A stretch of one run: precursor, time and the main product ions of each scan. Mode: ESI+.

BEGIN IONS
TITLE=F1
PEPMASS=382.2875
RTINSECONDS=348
99.0434 18
138.1259 15
142.9795 15
173.1190 35
181.0644 14
195.1002 16
312.1204 16
322.2798 17
328.1554 15
335.1836 14
360.2084 17
367.2230 21
380.2470 38
382.2916 100
END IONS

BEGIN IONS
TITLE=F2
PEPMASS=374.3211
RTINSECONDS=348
96.0906 8
133.8485 8
229.8326 7
255.2319 41
256.2264 8
261.1092 10
265.2388 9
328.1806 8
329.9208 8
340.2751 7
353.6506 8
357.2379 8
372.3307 10
374.3260 100
END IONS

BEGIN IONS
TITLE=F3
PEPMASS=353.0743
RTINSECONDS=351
142.0717 31
179.0052 38
195.2502 41
207.0998 45
211.0077 36
263.2455 32
282.0219 44
283.0178 25
329.3134 38
331.3029 39
337.2014 39
351.1320 43
351.2036 50
353.0723 100
END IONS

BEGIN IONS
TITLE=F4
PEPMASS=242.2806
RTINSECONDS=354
85.9987 21
127.1103 11
129.0904 9
141.0676 10
176.2095 18
179.1757 13
182.1747 19
191.1847 14
192.8712 14
196.0854 13
204.8461 6
205.1567 11
226.7949 6
242.2829 100
END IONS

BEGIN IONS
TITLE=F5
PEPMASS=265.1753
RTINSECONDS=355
149.0955 37
187.1457 74
219.1718 53
230.9804 66
235.0485 53
241.0889 58
249.1909 66
257.9251 42
263.1276 27
265.1766 100
END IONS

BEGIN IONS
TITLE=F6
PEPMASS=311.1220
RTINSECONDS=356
105.0320 61
142.9352 100
152.1195 50
157.0986 58
161.0952 62
175.1518 64
241.0644 61
247.1655 54
265.1091 51
291.1995 72
293.2141 54
295.2032 53
295.2319 61
309.1285 60
END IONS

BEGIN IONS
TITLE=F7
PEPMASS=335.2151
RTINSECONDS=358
111.0369 9
172.1200 8
194.0978 9
216.8826 9
239.8822 9
245.0547 11
251.1333 8
277.1954 9
291.1892 10
293.0636 10
298.7607 13
308.0655 9
333.1996 25
335.2187 100
END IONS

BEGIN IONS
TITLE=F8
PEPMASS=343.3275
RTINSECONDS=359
95.0457 19
163.0750 25
216.9734 18
218.0859 19
255.2341 27
255.2821 18
273.1443 17
282.2772 100
283.2855 44
301.1695 18
324.3101 20
325.1551 19
328.0686 19
341.2238 26
END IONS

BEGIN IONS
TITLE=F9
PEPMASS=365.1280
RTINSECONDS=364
107.9423 51
174.0684 51
174.8965 49
207.1030 54
209.0754 53
224.9705 86
230.1526 55
248.1304 50
251.1209 61
280.7060 64
316.8753 50
334.1316 59
363.1534 100
363.2241 63
END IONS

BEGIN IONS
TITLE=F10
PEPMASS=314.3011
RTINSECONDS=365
105.0260 12
106.0401 19
116.0525 12
143.0796 14
149.0602 26
223.2038 14
263.2331 12
266.2852 12
269.1201 17
294.2339 12
296.0836 12
296.2935 100
297.2914 16
312.2581 14
END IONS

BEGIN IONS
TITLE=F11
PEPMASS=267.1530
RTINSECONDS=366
85.9360 14
117.8734 16
130.0125 12
133.0850 13
135.1255 14
156.9689 14
157.0736 13
158.9751 11
177.0720 10
207.1715 11
251.2025 21
265.1371 14
265.1836 15
267.1569 100
END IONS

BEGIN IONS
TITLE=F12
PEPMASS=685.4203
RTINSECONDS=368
330.2097 34
339.2512 27
346.3374 27
368.3257 25
414.2675 28
464.3185 28
549.8184 34
615.1353 29
667.4139 31
668.3317 26
669.3560 47
683.3356 31
683.3907 30
685.4200 100
END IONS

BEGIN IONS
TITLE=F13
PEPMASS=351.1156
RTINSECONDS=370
149.1029 11
164.1102 13
165.2110 12
192.1340 13
261.2216 18
278.1505 13
291.1552 14
296.1073 9
307.1858 11
308.2751 9
314.3115 11
321.1443 9
349.1992 15
351.1198 100
END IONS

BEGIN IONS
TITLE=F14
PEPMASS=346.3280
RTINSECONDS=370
106.0379 12
133.0322 10
164.0822 8
235.1340 14
255.8103 11
280.2890 13
294.9815 12
296.8201 9
298.2895 8
309.2159 10
311.2983 9
328.3183 20
329.3227 12
346.3298 100
END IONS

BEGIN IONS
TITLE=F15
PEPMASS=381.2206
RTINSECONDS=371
111.1166 51
136.1192 77
209.1213 49
255.1772 41
277.2119 61
302.7196 41
308.3136 76
312.1206 44
322.9183 66
331.2162 53
361.1986 44
379.2036 53
379.2435 100
379.3432 43
END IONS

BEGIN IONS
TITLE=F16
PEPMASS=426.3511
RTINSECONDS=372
95.0904 14
211.1438 14
242.9283 12
243.1362 9
295.1799 9
307.2575 35
330.1956 9
332.1406 11
357.1463 17
358.1375 10
406.1582 10
407.7713 11
424.3055 9
426.3551 100
END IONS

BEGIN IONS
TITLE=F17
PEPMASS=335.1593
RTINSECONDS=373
105.0342 51
130.0808 49
225.0184 39
231.1685 58
240.7589 49
244.8713 93
253.1089 38
254.1835 61
298.7371 43
305.1768 47
307.0782 47
317.1342 44
333.1696 100
333.2023 51
END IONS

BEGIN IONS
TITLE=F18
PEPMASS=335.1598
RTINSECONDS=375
93.0328 57
156.1101 68
193.1178 65
215.1541 59
223.0880 81
253.2103 100
254.2153 63
255.9413 67
273.1054 60
274.9604 81
283.0520 63
289.1758 57
333.1418 86
333.1854 59
END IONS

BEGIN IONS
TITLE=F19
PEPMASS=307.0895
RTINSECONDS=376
105.0341 38
107.0818 23
117.1034 32
153.0169 24
153.0957 23
163.0781 66
164.0824 27
167.1149 21
278.7187 22
291.1928 40
297.1599 26
305.1340 27
305.1706 31
307.0941 100
END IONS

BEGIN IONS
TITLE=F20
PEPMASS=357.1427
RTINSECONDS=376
159.0159 5
189.1663 5
258.1173 6
314.1869 8
315.1876 5
316.1848 5
322.2835 5
329.8559 5
331.1943 5
332.1987 7
354.3623 5
355.1482 50
355.3709 6
357.1472 100
END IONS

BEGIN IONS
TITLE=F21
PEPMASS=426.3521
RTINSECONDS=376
96.0887 22
185.1338 23
210.1128 34
236.1517 22
258.1333 27
298.1970 29
307.2706 54
357.1459 51
357.2381 22
358.1476 27
369.1403 28
411.3000 23
418.2128 26
426.3569 100
END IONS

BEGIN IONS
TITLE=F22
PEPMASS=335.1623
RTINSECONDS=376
124.9966 31
143.0843 22
195.0781 26
209.0553 27
233.1578 29
253.2095 100
254.2139 59
256.9387 31
275.1218 25
291.2030 29
292.0902 24
314.2519 23
333.1645 26
333.2013 23
END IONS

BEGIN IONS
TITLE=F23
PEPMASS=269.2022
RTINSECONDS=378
121.1020 62
122.8297 100
209.1875 71
211.1293 62
211.2219 67
217.2051 79
221.8586 66
231.1439 76
235.2164 86
239.0660 91
250.1943 91
254.2243 62
267.0765 67
267.1933 79
END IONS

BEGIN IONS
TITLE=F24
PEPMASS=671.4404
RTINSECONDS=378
92.1001 23
183.1216 28
229.1541 24
338.1139 27
356.1702 25
357.1483 100
358.1504 39
359.1385 32
438.2551 24
445.2872 24
540.2794 56
653.4052 30
669.3851 25
671.4476 37
END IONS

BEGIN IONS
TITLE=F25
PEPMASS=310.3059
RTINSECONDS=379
107.0508 24
143.1057 22
179.0827 24
191.0240 21
197.0707 26
221.1478 20
222.9569 19
241.0645 28
271.1679 18
276.2420 22
280.2905 27
291.2369 27
292.2938 19
310.3099 100
END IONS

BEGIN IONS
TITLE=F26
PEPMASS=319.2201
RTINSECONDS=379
143.1129 80
169.9259 62
217.0498 80
256.2308 57
262.1910 62
265.1287 100
272.1947 64
273.1971 61
279.2040 69
286.1340 64
288.1069 69
301.2163 41
317.2087 59
317.3218 33
END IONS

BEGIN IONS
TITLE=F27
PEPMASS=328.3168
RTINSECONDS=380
76.9881 5
115.0555 5
117.0538 12
204.8692 5
230.0742 5
277.6963 5
280.3032 5
281.3043 6
283.2863 6
285.2767 5
296.0152 6
307.9611 5
310.3091 100
311.3136 29
END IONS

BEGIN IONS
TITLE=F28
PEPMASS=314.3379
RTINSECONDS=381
99.9587 6
105.0332 11
106.0524 6
149.0609 19
159.1184 5
246.7529 6
264.2286 7
276.1991 7
294.2713 6
295.0981 5
295.1665 5
312.3249 6
312.7190 6
314.3398 100
END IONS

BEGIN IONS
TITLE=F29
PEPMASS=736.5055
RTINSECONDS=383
137.1359 23
189.1579 17
283.2617 100
284.2680 44
340.7856 17
365.1365 37
366.1338 42
391.2430 18
402.3582 93
403.3585 24
416.6614 17
607.0130 21
615.3976 16
667.3398 21
END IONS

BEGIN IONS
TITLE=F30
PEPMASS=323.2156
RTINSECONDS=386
135.1203 30
160.1342 19
164.0823 20
169.0915 32
223.1234 17
251.2029 20
258.1908 18
259.1960 24
267.2687 19
280.2925 20
290.2595 24
321.1732 27
321.2088 20
323.2177 100
END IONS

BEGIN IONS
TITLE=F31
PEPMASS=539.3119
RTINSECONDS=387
143.1129 44
209.1214 40
221.1685 50
227.1280 40
245.0985 56
275.2076 60
317.2048 43
384.2162 44
393.1863 53
397.3094 48
523.3390 43
524.3640 46
537.3390 100
537.4890 68
END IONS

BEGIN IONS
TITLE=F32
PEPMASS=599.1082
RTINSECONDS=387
161.0826 15
201.1682 14
263.1683 15
291.1281 15
311.2176 15
323.2259 18
324.2264 18
523.2887 15
578.1371 20
579.1548 14
597.3134 16
597.3459 22
597.3851 17
599.1108 100
END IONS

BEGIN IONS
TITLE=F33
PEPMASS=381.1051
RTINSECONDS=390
135.1153 22
211.0624 25
245.8743 23
322.2825 22
323.2144 25
326.1566 25
360.1622 27
365.1425 28
365.2415 22
366.6540 31
379.1176 26
379.2198 29
379.2776 25
381.1071 100
END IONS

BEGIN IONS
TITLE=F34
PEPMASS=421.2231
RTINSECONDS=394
117.0709 10
159.0555 7
200.8662 8
222.1195 9
237.9840 8
266.8229 8
321.1587 8
341.2667 100
342.2705 13
343.2734 9
362.1184 9
381.1673 8
383.4711 8
419.3877 9
END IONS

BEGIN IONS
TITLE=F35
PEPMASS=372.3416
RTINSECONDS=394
105.0361 33
121.1348 23
160.8780 26
163.0749 36
238.0055 18
283.2643 100
295.0739 21
309.1774 20
329.2089 19
336.3250 19
341.0354 23
351.1061 20
370.1119 21
370.3259 38
END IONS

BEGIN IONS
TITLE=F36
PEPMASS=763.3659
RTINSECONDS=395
132.0995 9
146.9766 8
220.2161 10
321.1382 10
341.2596 20
365.1353 31
418.2999 8
420.3091 8
421.2328 100
422.2308 32
423.2292 10
423.2808 9
425.1707 9
683.4185 8
END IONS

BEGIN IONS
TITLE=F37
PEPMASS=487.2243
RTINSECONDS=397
258.9970 12
283.2758 8
313.3030 9
365.1418 8
383.1595 15
383.2763 12
401.1665 16
406.1743 7
419.1699 15
420.1768 10
424.1803 8
442.1913 10
485.6984 7
487.2301 100
END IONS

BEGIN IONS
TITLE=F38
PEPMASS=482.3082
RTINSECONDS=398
122.1049 7
155.0695 6
178.2099 6
228.2539 7
283.2636 84
284.2655 10
310.1088 6
313.2783 11
368.7192 7
371.1622 23
389.4180 6
402.3542 10
440.1526 7
482.3136 100
END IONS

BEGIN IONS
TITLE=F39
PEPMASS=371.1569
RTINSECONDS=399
154.9257 7
271.0135 7
279.2202 7
283.2659 7
314.1420 8
328.1987 24
338.3463 7
345.2079 8
346.1115 7
346.2031 9
355.2615 7
356.3592 7
369.2637 13
371.1616 100
END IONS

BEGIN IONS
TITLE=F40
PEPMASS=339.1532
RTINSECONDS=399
92.9558 20
109.0991 19
142.9389 33
172.2113 18
179.2130 17
257.1010 17
292.1952 19
305.2491 26
307.1577 26
313.0177 19
318.0060 21
337.1022 100
337.1977 26
339.1582 78
END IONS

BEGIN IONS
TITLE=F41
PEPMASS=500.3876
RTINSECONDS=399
155.1091 45
227.0587 49
236.1589 44
239.2105 43
255.2152 41
283.2677 57
311.2987 100
313.2819 50
328.2524 44
341.1197 44
366.1249 41
458.1931 44
485.2949 45
500.3914 59
END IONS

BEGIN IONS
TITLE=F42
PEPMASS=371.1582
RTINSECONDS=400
253.2128 8
301.0284 7
301.1434 8
311.8849 7
327.2054 7
336.3029 7
346.2152 7
347.2195 7
356.2902 10
356.3353 7
366.7651 7
369.1723 13
369.2763 11
371.1622 100
END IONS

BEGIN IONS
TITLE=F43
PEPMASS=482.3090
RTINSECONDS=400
95.0864 17
133.1011 13
164.1255 15
227.0321 13
227.1217 14
241.1517 14
283.2598 100
301.1424 14
352.3676 15
371.1675 23
387.4449 14
402.3617 25
439.1553 13
465.3775 14
END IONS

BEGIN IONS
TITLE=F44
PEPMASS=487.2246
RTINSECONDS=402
133.0850 16
169.1923 17
195.0139 19
199.0873 18
239.1467 37
366.1555 16
401.1705 19
401.3738 17
407.3365 96
408.3365 18
408.3513 20
419.1817 25
485.2879 24
487.2308 100
END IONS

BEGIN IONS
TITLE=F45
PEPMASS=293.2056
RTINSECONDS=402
172.0468 12
187.1539 16
207.1399 13
225.1075 14
239.1275 8
239.2752 12
257.1362 11
273.2232 11
275.0554 10
278.7682 13
291.1856 9
293.2095 100
END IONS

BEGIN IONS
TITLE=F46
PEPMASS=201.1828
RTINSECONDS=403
101.0760 10
103.0771 19
117.0904 18
131.1038 15
135.1225 10
139.0091 7
159.1408 12
159.9679 10
187.8107 14
201.1856 100
END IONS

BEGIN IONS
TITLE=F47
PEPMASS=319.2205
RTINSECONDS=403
151.0999 38
181.0080 26
192.1589 29
207.1371 26
271.1644 29
286.2583 28
289.9677 38
301.1437 27
301.2187 40
302.2107 55
303.2392 33
314.6892 27
317.2223 26
319.2223 100
END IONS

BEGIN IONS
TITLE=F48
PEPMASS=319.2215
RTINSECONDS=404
134.0397 6
181.0939 7
189.1251 7
205.1569 6
223.2007 16
257.2258 8
279.1474 6
285.2357 5
298.6817 7
301.1807 8
301.2165 13
308.3592 9
317.2039 13
319.2233 100
END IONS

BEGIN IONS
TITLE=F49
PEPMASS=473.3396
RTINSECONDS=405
121.0692 15
133.1701 18
215.2590 15
283.1722 13
339.2516 12
342.2054 13
405.2136 12
419.1761 13
425.2081 13
429.2645 12
441.7707 18
471.1392 13
471.2901 14
473.3452 100
END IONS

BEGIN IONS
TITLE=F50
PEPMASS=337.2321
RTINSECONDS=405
135.0000 18
137.1056 18
163.1404 17
165.0116 22
207.1008 18
213.2401 21
221.1418 22
223.1263 17
226.8671 17
257.0981 16
291.1623 15
306.9698 19
318.6811 19
337.2354 100
END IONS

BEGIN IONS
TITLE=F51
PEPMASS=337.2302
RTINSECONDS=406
127.1441 49
154.0057 43
161.1357 52
198.2011 45
207.1041 69
246.1934 39
246.8903 72
259.0261 43
273.2036 49
291.1956 48
299.1978 52
335.1759 41
335.2307 54
335.2605 100
END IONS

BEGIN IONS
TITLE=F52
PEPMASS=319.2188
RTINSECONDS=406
133.8393 31
137.1243 29
161.0978 35
187.1350 34
196.8556 29
224.2051 29
228.2722 25
257.1651 38
279.1540 30
301.2006 32
317.1161 37
317.2054 29
317.2312 29
319.2229 100
END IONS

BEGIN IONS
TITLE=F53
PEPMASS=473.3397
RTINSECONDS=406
133.1035 19
145.0695 12
189.1141 18
205.1626 15
277.2187 11
283.2626 14
307.1790 13
331.1765 14
337.2346 12
363.2519 13
409.2277 18
450.2697 13
471.3129 13
473.3463 100
END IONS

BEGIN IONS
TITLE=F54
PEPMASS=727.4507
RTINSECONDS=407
147.1167 9
183.1035 8
197.1517 8
479.2530 12
484.3093 10
521.1373 9
564.7978 11
601.3136 9
641.3518 11
663.3229 10
674.8985 9
725.4142 13
725.8297 8
727.4573 100
END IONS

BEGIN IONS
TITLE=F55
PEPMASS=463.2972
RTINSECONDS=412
141.0725 6
158.9603 6
186.0992 6
194.0814 6
224.1384 5
254.1420 6
282.7040 5
362.2172 6
392.1689 5
418.6548 6
431.2173 5
461.3018 5
461.4029 5
463.3038 100
END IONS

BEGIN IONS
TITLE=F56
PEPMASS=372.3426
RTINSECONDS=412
219.9389 22
239.1401 28
241.1356 23
250.2826 29
263.1362 23
277.7626 35
280.1360 27
310.3091 27
311.3057 24
312.3073 21
353.3440 26
355.2744 22
370.3837 88
372.3469 100
END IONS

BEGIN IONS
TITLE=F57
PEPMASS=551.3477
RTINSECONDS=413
141.8324 9
188.0647 8
213.1093 8
232.1285 10
302.3391 8
306.1544 8
315.1946 8
320.1788 8
336.0917 9
500.8029 9
519.3374 9
549.3282 13
549.8168 8
551.3557 100
END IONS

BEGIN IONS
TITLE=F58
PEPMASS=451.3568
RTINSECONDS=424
117.0906 19
133.0858 35
169.1980 15
177.1118 32
257.2481 33
258.2569 25
283.1781 34
301.2711 18
302.2762 13
350.1902 13
351.2898 13
363.3210 18
385.1811 18
451.3591 100
END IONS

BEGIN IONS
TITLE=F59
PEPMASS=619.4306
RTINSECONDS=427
78.9990 56
137.1362 64
281.1300 60
282.0619 55
309.1607 64
317.2125 62
319.1645 69
325.1914 100
362.2405 63
386.1895 56
483.7674 58
579.3467 59
614.8855 56
617.5931 56
END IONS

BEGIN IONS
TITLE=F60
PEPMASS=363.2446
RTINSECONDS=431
191.7841 10
240.2372 9
243.0992 9
279.1710 9
286.3093 8
293.1833 8
297.2390 9
317.2440 11
318.1096 8
321.1128 8
326.2548 8
329.0794 9
359.0538 8
361.2336 100
END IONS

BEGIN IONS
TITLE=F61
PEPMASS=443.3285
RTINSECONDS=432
95.0905 3
155.0698 3
192.8938 3
305.1246 3
306.3322 3
311.3023 3
312.3004 4
325.3088 13
327.6728 4
342.1100 3
363.0399 3
426.3215 3
430.8374 3
443.3331 100
END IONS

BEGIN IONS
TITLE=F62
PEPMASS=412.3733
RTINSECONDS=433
107.0859 7
133.0944 6
147.1193 7
161.1282 7
187.1569 6
222.1257 6
246.7248 7
311.2913 35
312.3062 9
349.7355 7
368.2462 8
395.3702 13
409.7556 8
412.3774 100
END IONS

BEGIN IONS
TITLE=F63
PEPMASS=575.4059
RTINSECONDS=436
233.1397 4
239.8457 4
261.9690 5
287.1318 4
310.1693 5
322.1588 4
406.3787 4
435.3608 6
472.7897 4
491.2996 4
500.7858 4
501.7394 4
573.3477 6
575.4116 100
END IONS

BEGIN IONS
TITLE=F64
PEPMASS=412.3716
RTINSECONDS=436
107.0922 12
128.0714 14
129.0749 14
147.1122 13
277.2224 13
296.1045 14
299.1983 13
309.2690 12
311.2959 31
331.9852 16
367.2045 14
399.7894 16
410.2560 23
412.3769 100
END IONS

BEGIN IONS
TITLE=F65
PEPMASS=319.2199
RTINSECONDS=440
160.0790 10
187.0399 9
203.1891 15
204.1975 13
219.1663 11
224.0283 14
239.0602 9
243.2296 14
271.0042 11
277.1394 10
277.2123 14
298.1765 10
317.2097 20
319.2238 100
END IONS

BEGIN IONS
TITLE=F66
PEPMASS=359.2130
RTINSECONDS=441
75.9092 69
105.0353 74
107.9652 100
158.9655 65
163.0821 44
171.2102 58
223.1475 69
247.2348 73
270.1892 52
287.9182 68
316.1816 71
318.2128 53
319.2255 55
357.2829 52
END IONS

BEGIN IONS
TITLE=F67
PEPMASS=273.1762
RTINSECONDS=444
103.0771 17
111.1193 21
126.0246 20
138.0467 23
147.8688 18
164.1515 26
195.2091 18
212.2072 32
213.1998 18
229.2071 20
230.2195 100
231.2230 24
248.2312 26
273.1788 85
END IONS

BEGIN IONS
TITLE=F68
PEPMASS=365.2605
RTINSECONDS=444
88.9925 8
112.0610 8
129.0750 7
205.0234 9
265.0223 7
265.1875 7
275.0893 7
285.1503 10
288.3237 7
304.1558 8
311.2184 7
315.7360 7
342.0662 7
365.2654 100
END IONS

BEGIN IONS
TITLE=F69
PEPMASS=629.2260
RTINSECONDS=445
242.1601 52
250.1760 53
261.1175 83
273.1774 79
317.1805 59
323.2423 49
333.1723 54
337.2170 49
377.1743 100
385.3217 59
399.2565 71
592.3876 93
608.8594 65
627.3838 77
END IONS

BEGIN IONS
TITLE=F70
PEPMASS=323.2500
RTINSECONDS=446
143.0750 28
152.0756 35
154.1913 15
165.1628 30
181.0889 32
192.0849 31
206.2049 17
264.2840 21
277.0867 30
294.2546 33
312.1565 20
319.1829 21
321.2593 25
323.2544 100
END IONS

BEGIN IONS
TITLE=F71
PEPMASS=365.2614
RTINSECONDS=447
109.0995 59
111.1023 48
152.9459 54
243.0997 75
245.0867 48
272.7737 65
285.1357 58
309.3219 71
323.2426 58
352.6605 68
362.2597 64
363.1846 48
363.2477 100
363.2838 48
END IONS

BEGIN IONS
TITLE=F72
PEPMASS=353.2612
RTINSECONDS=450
97.1041 55
113.0873 61
129.0772 66
217.2015 55
249.1382 56
263.2386 60
296.2759 60
312.7406 55
320.0797 78
331.2916 57
337.2829 59
338.3438 100
351.2413 57
351.3197 60
END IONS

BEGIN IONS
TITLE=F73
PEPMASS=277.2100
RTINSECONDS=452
150.9683 19
211.1154 52
213.7698 60
237.1165 96
248.0336 100
257.1561 83
END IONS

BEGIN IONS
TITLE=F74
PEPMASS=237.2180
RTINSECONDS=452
93.0675 19
109.1036 16
113.0957 19
123.1191 21
125.0915 21
125.1348 23
135.1147 20
149.1324 19
151.1444 19
153.1255 23
163.0695 16
170.0093 19
219.2157 100
235.1362 19
END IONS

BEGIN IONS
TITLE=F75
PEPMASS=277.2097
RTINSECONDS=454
148.8700 26
149.0279 76
163.1534 43
187.9613 100
191.1784 79
213.1969 66
274.8780 29
275.2147 76
END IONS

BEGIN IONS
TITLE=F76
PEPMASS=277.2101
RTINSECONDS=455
105.0730 24
107.0860 28
121.1000 21
131.0838 28
166.0823 22
189.9831 27
195.0644 19
219.1046 20
237.1102 20
257.1209 20
261.2190 16
273.1548 29
274.1557 17
277.2138 100
END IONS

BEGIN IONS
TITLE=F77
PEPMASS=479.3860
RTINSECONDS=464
113.1340 28
133.0869 42
135.8552 27
175.0972 25
177.1104 50
195.1219 49
221.1367 31
250.1859 31
283.1757 75
285.2800 47
319.1942 32
329.2927 26
477.2278 29
479.3904 100
END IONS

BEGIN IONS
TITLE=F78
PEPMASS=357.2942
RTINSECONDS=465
110.1039 11
139.0307 11
171.7943 14
185.1505 21
247.2424 20
248.2452 17
265.2532 100
266.2508 46
283.2577 21
338.9043 12
339.2896 61
340.2921 28
355.2329 13
355.2614 31
END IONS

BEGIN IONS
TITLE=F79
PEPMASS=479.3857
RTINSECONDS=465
133.0694 74
133.0847 100
155.0973 67
175.0865 51
177.1304 69
197.2256 64
201.1208 53
223.1388 72
283.1784 99
348.3418 70
363.2605 60
411.9067 53
424.2986 65
438.7858 56
END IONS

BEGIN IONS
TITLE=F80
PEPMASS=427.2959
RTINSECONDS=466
141.0776 9
155.1072 8
169.7889 10
239.1253 9
269.1893 7
316.2422 11
377.3235 8
384.1938 8
385.1970 8
407.4833 10
425.2004 8
425.2860 94
425.4761 10
427.3000 100
END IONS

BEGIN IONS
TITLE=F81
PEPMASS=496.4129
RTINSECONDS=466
97.1022 26
175.1497 25
234.1074 26
241.2567 24
283.1794 49
285.2821 26
296.1117 27
311.2572 43
325.2065 31
337.2648 25
435.3779 45
479.3988 100
480.3937 36
493.3378 39
END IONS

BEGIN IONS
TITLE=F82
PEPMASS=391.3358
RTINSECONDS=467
117.1014 18
127.1466 14
133.0874 23
135.0512 14
151.0906 14
177.1308 17
195.1226 37
196.1307 26
197.2305 14
219.1902 17
252.8718 17
285.3104 18
301.2298 16
391.3381 100
END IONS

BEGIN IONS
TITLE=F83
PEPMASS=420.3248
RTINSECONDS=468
101.0604 8
118.1376 9
130.9998 7
171.1384 100
172.1418 16
173.1458 10
218.1280 7
267.1101 7
339.2852 9
340.2931 11
343.2198 8
381.2814 9
383.3089 8
420.3275 12
END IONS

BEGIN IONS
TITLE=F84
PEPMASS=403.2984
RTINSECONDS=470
171.0804 14
171.1387 100
172.1418 26
283.2558 20
295.2220 12
304.2290 9
319.1869 11
361.1849 11
365.1447 11
367.3310 10
385.2480 14
387.2664 9
401.3237 10
401.3795 10
END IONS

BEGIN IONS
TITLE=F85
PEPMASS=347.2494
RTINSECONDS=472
113.0091 60
147.1100 51
158.8854 55
167.0484 49
247.9054 67
258.2331 68
301.2853 52
304.0033 63
311.2117 51
321.2276 45
322.9958 59
328.2899 47
345.1694 40
345.2327 100
END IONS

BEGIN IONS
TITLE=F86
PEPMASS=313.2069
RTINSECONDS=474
129.0909 83
139.1152 85
149.1228 100
181.0274 69
231.7896 56
271.8573 46
285.2351 85
286.2560 69
287.1625 58
293.2861 67
295.0338 50
311.1308 33
311.1730 52
311.2617 81
END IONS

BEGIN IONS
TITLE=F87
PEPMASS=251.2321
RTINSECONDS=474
84.9098 22
98.1031 29
108.0253 23
121.1024 18
135.1160 20
149.1301 14
179.1684 12
195.1675 16
209.0817 21
233.2225 18
249.1094 25
249.1451 25
249.1855 22
251.2320 100
END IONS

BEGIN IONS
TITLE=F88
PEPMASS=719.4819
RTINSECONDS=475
347.2505 23
379.2048 24
439.2570 26
449.1925 27
521.3752 23
530.3024 23
564.0051 22
687.2574 31
696.8444 28
716.4621 90
716.9625 44
717.4155 63
717.9542 28
719.4924 100
END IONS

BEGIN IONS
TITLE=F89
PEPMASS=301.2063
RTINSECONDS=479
99.1189 25
103.0731 28
109.0101 31
112.1200 30
136.1196 27
155.1099 26
156.1824 28
209.1939 28
216.0603 25
239.2371 28
257.2392 67
258.2519 100
276.2626 33
282.9787 26
END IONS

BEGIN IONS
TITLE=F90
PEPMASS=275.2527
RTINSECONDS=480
82.0566 16
131.1090 23
132.1137 22
140.9712 18
187.1627 17
224.8784 22
227.2695 24
246.7189 15
257.0605 15
257.1754 17
257.2446 100
258.2412 30
259.2541 16
273.1171 27
END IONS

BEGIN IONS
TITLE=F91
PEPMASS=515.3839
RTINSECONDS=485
123.1125 4
133.0992 4
265.1391 4
351.8237 4
372.2758 4
394.7636 5
395.2343 4
398.2790 4
469.4250 4
474.2888 5
480.2283 4
507.3447 4
513.3583 9
515.3896 100
END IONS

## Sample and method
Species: Homo sapiens
Acquired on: maXis
This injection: material: skin swab; extract: ethanol-water (1:1); clinical group: healthy; method: electrospray ionization (positive), C18 reverse phase, maXis Impact
Data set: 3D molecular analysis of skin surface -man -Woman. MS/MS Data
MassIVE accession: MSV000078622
